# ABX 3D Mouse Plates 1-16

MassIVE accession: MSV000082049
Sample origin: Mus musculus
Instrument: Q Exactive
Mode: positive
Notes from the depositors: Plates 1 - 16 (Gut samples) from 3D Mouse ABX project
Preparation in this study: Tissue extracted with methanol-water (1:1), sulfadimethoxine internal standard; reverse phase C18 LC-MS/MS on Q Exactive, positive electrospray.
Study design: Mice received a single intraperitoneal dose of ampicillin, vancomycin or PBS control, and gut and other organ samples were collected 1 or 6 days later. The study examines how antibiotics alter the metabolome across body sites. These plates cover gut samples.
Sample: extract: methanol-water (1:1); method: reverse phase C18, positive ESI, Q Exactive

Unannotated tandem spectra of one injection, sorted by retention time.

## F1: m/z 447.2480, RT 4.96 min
strong (>30%): 447.2460
medium (5-30%): 393.2095 411.2218 429.2331
weak (<5%): 84.0446 130.0500 148.0603 174.9905 176.9858 245.7296 364.9339 391.1593 394.2130 408.1638 410.1835 411.1714 412.2251 428.1954

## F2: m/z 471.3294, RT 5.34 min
strong (>30%): 115.0368 471.3306
medium (5-30%): 379.2839 447.2415
weak (<5%): 86.0967 170.9082

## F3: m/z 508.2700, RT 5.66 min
strong (>30%): 126.0221 151.0758 205.1232
medium (5-30%): 88.0396 166.0525 191.1065 234.0787 358.2060 384.9919 508.2745
weak (<5%): 61.9042 95.0853 132.0651

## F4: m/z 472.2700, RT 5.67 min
strong (>30%): 431.2500 449.2586
medium (5-30%): 80.9483 147.9553 179.8559 229.2196 317.2473 407.1810 413.2364 467.2667

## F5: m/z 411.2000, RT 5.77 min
strong (>30%): 238.2544 411.1989
medium (5-30%): 84.0811 99.0563 145.8972 239.2562 254.1817 256.2646 257.2674 335.1468 344.2043 353.1914 357.9474 396.8654 403.0607 409.1829

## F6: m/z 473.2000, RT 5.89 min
strong (>30%): 172.9523 228.9794 337.2065 473.1985
medium (5-30%): 154.9425 160.1735 210.9684 319.1947 455.1873

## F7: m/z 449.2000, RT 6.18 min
strong (>30%): 154.9420 172.9525 190.9631 210.9681 228.9787 449.1983
medium (5-30%): 98.9842 136.9313 155.0106 183.0424 246.9899 393.1699 431.1882
weak (<5%): 85.0287 195.9692 312.2605 313.2064

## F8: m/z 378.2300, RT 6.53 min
strong (>30%): 319.1950 337.2055 355.2177
medium (5-30%): 112.9999 169.0261 184.0748 241.1119 243.8064 259.1223
weak (<5%): 119.9314 181.7934 191.1133 320.3678 336.7896

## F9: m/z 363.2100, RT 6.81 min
strong (>30%): 64.0062 68.0155 69.0704 79.0546 80.0347 123.0435 126.0220

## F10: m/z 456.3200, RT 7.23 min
strong (>30%): 321.2773 456.3219
medium (5-30%): 322.2791 383.1679
weak (<5%): 108.0078 165.0005 165.9710 170.1854 208.7610 314.0981

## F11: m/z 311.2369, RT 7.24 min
strong (>30%): 293.2266 311.2337
medium (5-30%): 55.0548 57.0341 57.0704 67.0547 69.0704 81.0701 83.0858 93.0701 95.0857 97.1016 121.1014 135.1170 171.1174 211.1486 223.1490 227.1801

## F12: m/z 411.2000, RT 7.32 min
strong (>30%): 157.0162 189.0058 201.0054 203.0215 215.0215 229.0370 243.0169 336.1706 411.2053
medium (5-30%): 131.0005 169.0161 171.0320 181.0524 185.0111 195.0679 257.0321 335.1668 337.1715

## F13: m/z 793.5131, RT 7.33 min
strong (>30%): 319.1948 337.2055 393.2318
medium (5-30%): 338.2075 439.2386

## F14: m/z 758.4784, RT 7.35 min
strong (>30%): 331.1728
medium (5-30%): 252.0815 330.1645 332.1756 404.2022
weak (<5%): 204.0089 328.1483 374.1920 405.2059

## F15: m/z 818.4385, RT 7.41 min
strong (>30%): 325.2120
medium (5-30%): 60.0449 62.9822 88.9977 165.9312 326.2154 343.1955 428.1622
weak (<5%): 72.0813 186.9681 245.7782 264.2695 282.2788 323.8395 440.6967 522.9641

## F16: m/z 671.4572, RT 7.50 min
strong (>30%): 317.1793 319.1947 337.2049
medium (5-30%): 318.1824 335.1910 393.2341
weak (<5%): 196.8557 203.0511 286.8295 343.2294 394.1514 545.8099

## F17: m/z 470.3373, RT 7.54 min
strong (>30%): 321.2768 470.3376
weak (<5%): 90.9766 213.0887 322.2820 437.2089

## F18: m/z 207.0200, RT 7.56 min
strong (>30%): 115.9643 133.9749
medium (5-30%): 156.9910 165.9913 184.0019
weak (<5%): 116.9725

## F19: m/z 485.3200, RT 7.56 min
strong (>30%): 187.0371 321.2760 485.3271
medium (5-30%): 53.0352 227.0833 249.0308 281.8631 311.0816 313.2749 427.1711

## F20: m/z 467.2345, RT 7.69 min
strong (>30%): 188.0713 205.0981
medium (5-30%): 53.8921 159.0923 186.9471 189.0074 205.9886 226.0666 252.0810 313.2752 398.2125 434.2319 448.3230

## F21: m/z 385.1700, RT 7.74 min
strong (>30%): 174.9904 189.0060 385.1684
medium (5-30%): 131.0004 140.9847 143.0006 155.0005 167.0004 169.0162 170.9955 185.0109 186.9904 203.0214 205.0150 209.0112 211.0269 215.0201 223.0270

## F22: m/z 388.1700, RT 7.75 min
strong (>30%): 176.9858 191.0013 388.1661
medium (5-30%): 132.9958 142.9803 144.9960 156.9966 159.0115 168.9965 171.0114 172.9907 185.0275 188.9855 192.9974 205.0166 211.0063 213.0219 225.0227

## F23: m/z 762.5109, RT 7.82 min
strong (>30%): 204.0093 216.0088 252.0816 266.0973 332.1803 333.1889 350.1919 351.1987 406.2180 424.2283
medium (5-30%): 59.0497 238.0671 248.0869 277.0893 280.0767 280.1117 330.1664 498.2682

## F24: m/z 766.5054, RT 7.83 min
strong (>30%): 336.1755 337.1821 339.2904
medium (5-30%): 238.0649 252.0810 256.0760 334.1592 335.1669 354.1866 355.1950 410.2111
weak (<5%): 55.9350 69.0704 81.0700 83.0861 151.9770 307.1320 411.2198

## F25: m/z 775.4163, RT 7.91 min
strong (>30%): 419.1216
medium (5-30%): 59.0497 333.1747 420.1251 433.1002 437.1343
weak (<5%): 94.1233 179.9911 335.1883 460.1488

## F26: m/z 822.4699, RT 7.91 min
strong (>30%): 327.2277
medium (5-30%): 62.9822 88.9976 328.2304 430.1780 448.1880 822.4659

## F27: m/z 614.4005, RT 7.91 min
strong (>30%): 334.1592
medium (5-30%): 55.9350 165.9724 275.0731 277.0899 278.0973 295.0992 332.1443 335.1660
weak (<5%): 90.9476 128.9637 170.0040 183.9824 251.0734 263.0729 276.0790 334.1953 375.1854

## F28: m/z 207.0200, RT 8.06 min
strong (>30%): 115.9643 133.9749
medium (5-30%): 116.9723 156.9910 165.9913 184.0019

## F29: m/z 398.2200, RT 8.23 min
strong (>30%): 115.9643 118.9675 133.9749 147.0116 160.9910 175.0064 176.9859 179.0015 191.0016 333.1741 334.1762 351.1854
medium (5-30%): 159.0116 187.0067 193.0168 205.0173 315.1618 333.8256

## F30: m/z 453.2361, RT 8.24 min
strong (>30%): 62.9823 156.9643 421.2121 453.2363
medium (5-30%): 80.9531 91.9259 106.9536 124.9376 265.7357
